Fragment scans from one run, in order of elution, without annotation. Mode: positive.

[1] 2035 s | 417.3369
strong (>30%): 313.0962 385.0721 399.3103
medium (5-30%): 313.0855 385.0935
weak (<5%): 83.0855 92.0495

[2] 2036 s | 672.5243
strong (>30%): 459.2820 672.5210
medium (5-30%): 89.0593 133.0887 177.1070 221.1435 415.2497 459.2616
weak (<5%): 87.0447 265.1726 309.1816 655.5043

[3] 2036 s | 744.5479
strong (>30%): 744.5541
medium (5-30%): 255.2197 255.2340 269.2454 699.5656 727.5093
weak (<5%): 269.2633

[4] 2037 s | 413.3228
strong (>30%): 301.1460
medium (5-30%): 81.0731

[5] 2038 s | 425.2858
strong (>30%): 425.2838
medium (5-30%): 207.0571 212.0479 310.1487 311.1642 365.1921

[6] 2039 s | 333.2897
strong (>30%): 95.0895 106.0625 109.0983 176.0258 315.3011
medium (5-30%): 72.0923

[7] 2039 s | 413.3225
strong (>30%): 301.1404 413.3253
medium (5-30%): 189.0172
weak (<5%): 55.0544

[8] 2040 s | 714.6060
strong (>30%): 313.2771 640.4369 714.6032
medium (5-30%): 679.4363 696.4538
weak (<5%): 302.2050 310.1538

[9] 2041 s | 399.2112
strong (>30%): 175.0170 399.2111
medium (5-30%): 57.0778 111.0476 129.0503
weak (<5%): 81.0350

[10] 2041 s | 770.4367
strong (>30%): 770.4285
medium (5-30%): 301.2118 697.4224
weak (<5%): 301.1913 386.1279 386.1506 752.1243

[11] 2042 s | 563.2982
strong (>30%): 401.2508 563.3064
medium (5-30%): 443.2585

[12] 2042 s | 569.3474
strong (>30%): 437.3080

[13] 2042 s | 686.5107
strong (>30%): 341.0187 343.0182 413.2926 429.0842 431.0887 686.5080
medium (5-30%): 147.0652 221.0861 222.0857 223.0768 267.0005 281.0560 342.0137 355.0622 356.0780 357.0807 413.3094 430.0877 431.0575 441.3338 651.5331 651.5547

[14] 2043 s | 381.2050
strong (>30%): 170.9987 299.1562
medium (5-30%): 102.1269 122.9765 138.9984 153.0149 156.9835 199.0270 297.1504 381.2068
weak (<5%): 57.9373 98.9720 124.9906 153.0263

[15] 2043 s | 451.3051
strong (>30%): 299.2639

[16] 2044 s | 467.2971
strong (>30%): 295.1431

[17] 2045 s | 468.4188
strong (>30%): 468.4166
medium (5-30%): 283.1859
weak (<5%): 149.1314 212.2404

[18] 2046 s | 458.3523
strong (>30%): 458.3486
medium (5-30%): 315.1785

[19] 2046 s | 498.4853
strong (>30%): 256.2567 498.4923
medium (5-30%): 228.2269 269.2540
weak (<5%): 57.0763 70.0662

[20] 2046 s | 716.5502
strong (>30%): 699.5210 716.5483
medium (5-30%): 285.2736
weak (<5%): 57.0721 89.0596 89.0644 117.0881 133.0786 133.0890 177.1110 285.2914 503.3139 699.5513

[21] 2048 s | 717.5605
strong (>30%): 717.5560
medium (5-30%): 133.0857 330.2965 700.5233
weak (<5%): 89.0575 503.3137

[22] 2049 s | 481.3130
strong (>30%): 481.3164
medium (5-30%): 313.2625
weak (<5%): 169.0425 193.1217 270.2481

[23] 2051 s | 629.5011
strong (>30%): 612.4868 629.4942
medium (5-30%): 89.0563

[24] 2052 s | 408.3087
strong (>30%): 81.0199 250.1796 266.1677
medium (5-30%): 94.0240 150.0833 150.0910 164.1128 178.1224 179.1232 192.1354 195.1212 206.1563 221.1712 221.1839 250.1695
weak (<5%): 89.0610 149.0236

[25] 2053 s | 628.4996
strong (>30%): 611.4943 628.4954
medium (5-30%): 89.0632 133.0851 415.2426 415.2649 523.4152 567.4189 611.4332 611.4601
weak (<5%): 85.1006 283.1772

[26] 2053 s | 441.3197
strong (>30%): 441.3189
medium (5-30%): 256.2621 413.0966

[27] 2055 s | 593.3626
strong (>30%): 184.9849 310.2931 327.3370 355.0624 400.9731
medium (5-30%): 73.0505 266.9981 281.0653 309.3306 310.3093 401.0056 463.2928

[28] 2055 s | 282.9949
strong (>30%): 160.9761 172.8639
medium (5-30%): 57.9357 72.9360 74.9413 79.0568 156.8745 167.8594 170.9535 171.8635 171.9625 191.0009 213.8875

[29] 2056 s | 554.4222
strong (>30%): 207.0322 267.0004 355.0720 371.0880 371.1037
medium (5-30%): 73.0510 191.0028 207.0222 223.0688 248.9962 250.9626 265.0180 281.0384 281.0515 297.0781 341.0087 355.0461 554.4266
weak (<5%): 73.0458 223.0518 285.0107

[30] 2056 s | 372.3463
strong (>30%): 73.0483 251.9728 266.9995 267.9992 356.0667
medium (5-30%): 106.0899 149.0436 179.9691 208.0274 249.9870 250.9802 251.9584 253.9374 265.0202 266.0309 279.0948 282.0544 355.1201 356.0422
weak (<5%): 74.0480 327.0707

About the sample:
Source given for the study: vinegar
Acquired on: Agilent 5977B,  TripleTOF5600
Material: commercial vinegar
Study: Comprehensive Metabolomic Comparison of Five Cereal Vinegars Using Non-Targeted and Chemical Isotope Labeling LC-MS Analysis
